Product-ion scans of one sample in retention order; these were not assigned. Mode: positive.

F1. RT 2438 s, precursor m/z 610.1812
strong (>30%): 355.069 285.008
medium (5-30%): 418.994 415.035 400.983 344.975 299.061 281.050 239.094 221.083 167.055 149.044
weak (<5%): 373.079 225.042

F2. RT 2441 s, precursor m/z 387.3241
strong (>30%): 370.406 201.139
medium (5-30%): 352.349 219.175 173.118
weak (<5%): 331.321 201.900

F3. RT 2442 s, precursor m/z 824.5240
strong (>30%): 184.073
medium (5-30%): 641.506
weak (<5%): 683.514 639.499 146.981

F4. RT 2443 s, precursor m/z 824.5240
strong (>30%): 806.740 765.559
medium (5-30%): 807.661 794.671 792.705 789.944 781.757 778.838 766.582 750.592 739.496 737.654 730.992 726.748 725.904 713.703 702.111 694.612 683.814 682.934 641.670 639.762 495.580 415.365 287.118 244.245 184.145
weak (<5%): 790.937

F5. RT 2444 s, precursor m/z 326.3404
strong (>30%): 308.299 284.304
medium (5-30%): 309.292 298.343 294.209 290.301 282.264 281.169 268.287 267.231 266.281 253.299 238.256 183.107 141.158 113.142 96.968 85.061
weak (<5%): 299.114 291.220 263.315 250.298 213.010 180.217 151.094 110.111 99.077 57.089

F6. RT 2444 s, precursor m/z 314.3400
strong (>30%): 314.341
medium (5-30%): 296.330

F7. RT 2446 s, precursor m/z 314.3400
strong (>30%): 296.347
medium (5-30%): 297.228 254.307
weak (<5%): 272.298 258.236

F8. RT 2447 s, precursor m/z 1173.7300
strong (>30%): 882.774
medium (5-30%): 1158.326 1155.614 1129.995 1113.667 1111.581 1086.715 1071.724 1047.311 1038.560 1012.059 993.351 839.761 816.961
weak (<5%): 1156.353 1042.904 963.729 897.341 887.537 812.466 609.181 499.926

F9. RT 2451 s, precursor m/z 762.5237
strong (>30%): 577.613
medium (5-30%): 745.765 745.105 744.470 719.722 703.656 638.605 621.649 185.030 184.035
weak (<5%): 726.715 704.735 702.883 677.355 664.765 507.264 480.448 435.392 339.364 283.151 186.093

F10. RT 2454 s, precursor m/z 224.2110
strong (>30%): 167.181 152.145 138.121 124.120
medium (5-30%): 207.247 206.185 164.190 152.897 127.151 124.948 110.085
weak (<5%): 182.159 138.959 113.105

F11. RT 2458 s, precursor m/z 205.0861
strong (>30%): 188.188 187.147 177.150 163.091 149.110 148.143
medium (5-30%): 170.222 163.939 162.198 160.131 144.066 121.127 107.133 99.125 83.041
weak (<5%): 176.127

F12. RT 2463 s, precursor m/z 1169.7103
strong (>30%): 1153.019 1151.782 939.845
medium (5-30%): 1142.156 1133.661 1126.577 1109.032 1082.588 1071.563 1068.925 1019.848 1011.749 994.711 993.556 921.589 916.324 878.945 856.915 833.694 829.768 791.138 789.693 613.328 571.526 555.432 431.856 414.025 283.303

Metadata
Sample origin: Homo sapiens
Instrument: LTQ Orbitrap Velos
Study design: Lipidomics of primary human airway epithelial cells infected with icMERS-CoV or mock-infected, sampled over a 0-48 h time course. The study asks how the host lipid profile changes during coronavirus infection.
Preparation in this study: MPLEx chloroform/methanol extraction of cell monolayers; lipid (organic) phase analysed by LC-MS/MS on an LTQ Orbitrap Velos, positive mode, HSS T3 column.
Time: 24 h
Treatment: icMERS-CoV infection
Material: primary human airway epithelial cells
Method: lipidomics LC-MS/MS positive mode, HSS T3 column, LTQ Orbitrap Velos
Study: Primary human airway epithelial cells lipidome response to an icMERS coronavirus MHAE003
